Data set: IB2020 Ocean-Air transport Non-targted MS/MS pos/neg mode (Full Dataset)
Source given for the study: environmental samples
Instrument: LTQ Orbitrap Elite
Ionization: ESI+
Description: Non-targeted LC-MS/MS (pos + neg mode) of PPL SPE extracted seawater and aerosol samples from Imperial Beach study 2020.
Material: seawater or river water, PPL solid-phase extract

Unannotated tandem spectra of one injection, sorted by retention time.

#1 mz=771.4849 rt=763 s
m/z  height
566.2864  39
567.2939  100

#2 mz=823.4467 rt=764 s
m/z  height
57.0469  1
64.0656  1
69.9288  1
70.9918  1
84.0317  1
104.0228  1
108.8648  1
202.0623  1
283.7450  1
456.8524  1
501.3412  1
545.3647  1
590.6719  1
677.4329  1
703.4819  2
704.4844  1
766.5225  1
823.4434  100

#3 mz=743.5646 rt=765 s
m/z  height
76.0328  1
91.0546  1
97.9269  1
117.8421  1
130.9850  1
144.9635  1
209.1540  1
332.2179  1
344.1213  1
370.2179  1
428.1700  1
529.6918  1
589.4112  1
593.9017  1
598.7430  1
689.6590  1
743.5612  100

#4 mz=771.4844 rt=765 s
m/z  height
523.2647  2
566.2859  37
567.2936  100
568.3005  2

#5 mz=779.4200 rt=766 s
m/z  height
56.0508  75
56.9887  74
61.9459  73
62.0926  66
78.8951  81
85.0549  85
95.9487  86
102.9024  79
109.9330  81
128.9863  77
129.0602  83
210.0004  100
281.0984  84
435.8298  80
478.7007  90
502.3163  92
644.2761  92
657.2069  87
659.4610  93
683.0020  86

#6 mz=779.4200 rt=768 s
m/z  height
562.5578  1
659.4675  2
660.4669  1
779.4180  100

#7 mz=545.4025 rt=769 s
m/z  height
545.4004  100

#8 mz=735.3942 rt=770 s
m/z  height
56.9244  28
64.0505  30
67.0943  36
68.0755  31
68.9236  27
127.0886  30
226.7710  34
301.0964  31
358.0159  29
371.8480  36
373.2913  30
615.4365  100
616.4381  69

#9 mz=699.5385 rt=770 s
m/z  height
699.5355  100

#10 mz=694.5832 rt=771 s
m/z  height
89.0594  3
227.1999  100
309.2760  3
310.2814  3
311.2937  4

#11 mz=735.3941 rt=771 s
m/z  height
50.9550  77
85.0899  91
87.0606  90
97.9112  90
106.9170  73
142.0311  79
149.1541  77
173.9198  86
196.0264  97
306.7014  81
329.6645  84
382.0764  82
526.1666  86
526.2304  89
615.4371  100
636.7634  82
642.0964  88
673.4631  96

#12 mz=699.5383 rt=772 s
m/z  height
665.5308  7
699.5358  100

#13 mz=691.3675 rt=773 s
m/z  height
59.9687  26
75.8798  26
94.0386  25
176.7914  23
182.8319  23
185.1925  25
228.8074  25
288.0750  28
302.9122  27
308.8686  36
385.9472  25
395.8644  24
473.3883  24
530.6089  29
559.3885  25
571.4158  100
572.4115  28
591.8987  24

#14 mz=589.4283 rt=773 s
m/z  height
295.1874  1
589.4272  100

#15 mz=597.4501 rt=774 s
m/z  height
339.2497  8
340.2535  2
341.2652  35
342.2686  7
597.4475  100

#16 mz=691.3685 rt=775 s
m/z  height
58.9488  18
136.0974  20
308.2461  18
310.7685  21
316.8923  18
478.8005  18
507.2875  20
566.6089  20
571.4158  100
572.4183  49

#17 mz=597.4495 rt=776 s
m/z  height
89.0592  1
133.0856  1
297.2404  1
339.2495  7
340.2542  1
341.2652  27
342.2686  4
369.2614  1
597.4481  100

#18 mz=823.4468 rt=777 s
m/z  height
56.9683  1
78.0553  1
85.9827  1
87.9757  1
97.0369  1
110.9052  1
111.1057  1
128.8539  1
151.9129  1
230.7610  1
264.8944  1
341.2653  1
381.7513  1
423.8866  1
536.4292  1
633.5819  1
671.7653  1
703.4846  2
704.4856  2
821.5546  1
823.4450  100

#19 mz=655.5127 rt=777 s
m/z  height
655.5099  100

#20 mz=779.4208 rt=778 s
m/z  height
60.0257  1
64.9904  1
73.9682  1
108.1178  1
119.0292  1
288.1190  2
331.2634  1
419.3139  1
510.0353  1
550.2441  1
659.4662  2
680.1555  1
779.4188  100

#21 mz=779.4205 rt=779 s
m/z  height
59.9874  1
75.9452  1
78.9601  1
99.1069  1
121.9945  1
131.1249  1
152.8443  1
228.0950  1
659.4615  2
660.4686  2
770.5416  1
777.5305  2
779.4176  100

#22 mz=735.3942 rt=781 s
m/z  height
72.9787  34
92.9504  32
98.0298  40
114.8405  43
127.1239  34
152.0225  53
159.1138  36
230.8923  36
351.3088  36
414.3562  37
429.0067  41
508.9239  37
615.4294  100
616.4320  62

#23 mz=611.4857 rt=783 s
m/z  height
611.4828  100

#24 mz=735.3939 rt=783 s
m/z  height
97.0933  52
101.1366  58
134.0450  50
152.0191  49
163.1431  49
194.1105  60
249.1851  52
258.7749  55
273.8963  52
336.2843  54
392.1895  55
401.9013  51
524.3321  53
596.0218  54
615.4324  100
638.8277  54

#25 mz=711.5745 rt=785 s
m/z  height
255.2304  2
310.6858  1
385.1390  1
711.5713  100

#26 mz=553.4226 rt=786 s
m/z  height
295.2232  5
296.2266  1
297.1831  2
297.2388  15
298.2420  3
553.4224  100

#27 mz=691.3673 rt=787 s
m/z  height
65.9768  32
76.9034  40
78.0646  37
80.9915  34
81.9076  37
95.0030  36
110.0129  41
196.1871  35
203.8969  33
236.1848  45
292.2290  43
293.2231  37
340.0452  35
395.1234  34
402.8173  33
415.1529  34
429.3193  41
471.2674  36
539.4594  39
541.1168  43
546.6128  37
559.8259  40
571.4114  100

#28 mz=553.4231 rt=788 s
m/z  height
295.2233  5
296.2265  1
297.1827  2
297.2389  18
298.2425  2
553.4212  100

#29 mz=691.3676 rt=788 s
m/z  height
51.0749  16
70.9811  17
72.8899  20
78.9347  17
84.0755  19
130.1360  19
168.2067  20
205.9229  19
226.9865  20
266.0466  19
304.9536  17
369.4521  19
380.6694  19
383.8081  23
400.1676  19
453.4362  20
526.5788  19
571.4184  100
572.4096  52

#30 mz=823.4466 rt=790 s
m/z  height
79.0483  3
87.0768  3
111.0466  3
146.0976  3
274.0088  3
359.2885  4
371.0475  3
481.6609  3
582.7063  3
620.7043  3
823.4423  100

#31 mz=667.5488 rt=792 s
m/z  height
283.2618  1
667.5457  100

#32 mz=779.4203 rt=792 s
m/z  height
61.0718  2
101.1046  2
102.0834  2
288.0690  2
292.2062  2
309.3495  2
435.6913  2
659.4600  3
659.9987  2
660.4611  4
747.1547  2
777.5856  9
779.4176  100

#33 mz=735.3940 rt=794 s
m/z  height
61.0815  32
70.9894  33
107.0933  30
109.0578  35
111.9587  31
130.9754  34
135.0798  34
140.9076  31
217.0991  35
323.7273  35
352.9794  35
397.8942  33
444.7579  35
464.4118  33
484.9867  35
516.0848  32
567.6479  36
586.3119  32
615.4391  100
619.7057  39
683.5971  31
730.5129  40

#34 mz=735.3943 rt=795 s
m/z  height
122.0048  43
179.0363  45
268.2902  46
276.2941  47
296.0303  60
298.3544  40
356.7571  46
459.8424  41
472.2906  39
474.0060  40
614.9467  46
615.4372  100
616.4421  48
644.0007  42
664.5490  45
695.4833  44

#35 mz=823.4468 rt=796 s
m/z  height
69.8833  1
125.8766  1
192.0069  1
250.7911  1
311.3697  1
312.7460  1
354.9260  1
429.3162  1
502.1350  1
509.8640  1
532.8119  1
648.5483  1
655.3395  1
703.4843  2
704.4838  3
771.5468  1
821.5705  3
823.4434  100

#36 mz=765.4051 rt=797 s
m/z  height
77.0622  26
135.1103  27
152.0246  29
163.8031  28
174.1018  26
182.8343  29
187.9758  25
187.9912  25
348.9066  25
389.7160  30
469.4037  30
471.3232  100
472.3268  42
551.2424  30
614.7375  27

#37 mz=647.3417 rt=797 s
m/z  height
309.2792  1
341.2609  1
527.3895  3
528.3937  2
567.3789  1
647.3336  100

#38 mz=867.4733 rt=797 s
m/z  height
68.0028  1
69.9537  1
110.1128  1
142.0267  1
171.7859  1
174.0635  1
181.8460  1
197.1677  1
218.2774  1
242.0085  1
283.1122  1
308.8526  1
319.2716  1
384.1696  1
385.2840  1
429.3127  1
476.6755  1
686.5370  1
747.5023  2
763.1233  1
768.5966  1
867.4683  100

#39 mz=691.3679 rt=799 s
m/z  height
65.0409  28
66.9693  26
72.0732  22
272.8538  26
403.9273  26
433.5138  24
479.4255  26
480.1155  34
491.4726  24
496.8684  26
498.3558  22
571.4144  100
572.4060  27
681.4612  23

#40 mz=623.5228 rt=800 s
m/z  height
283.2621  1
297.2773  1
298.2814  1
623.5198  100
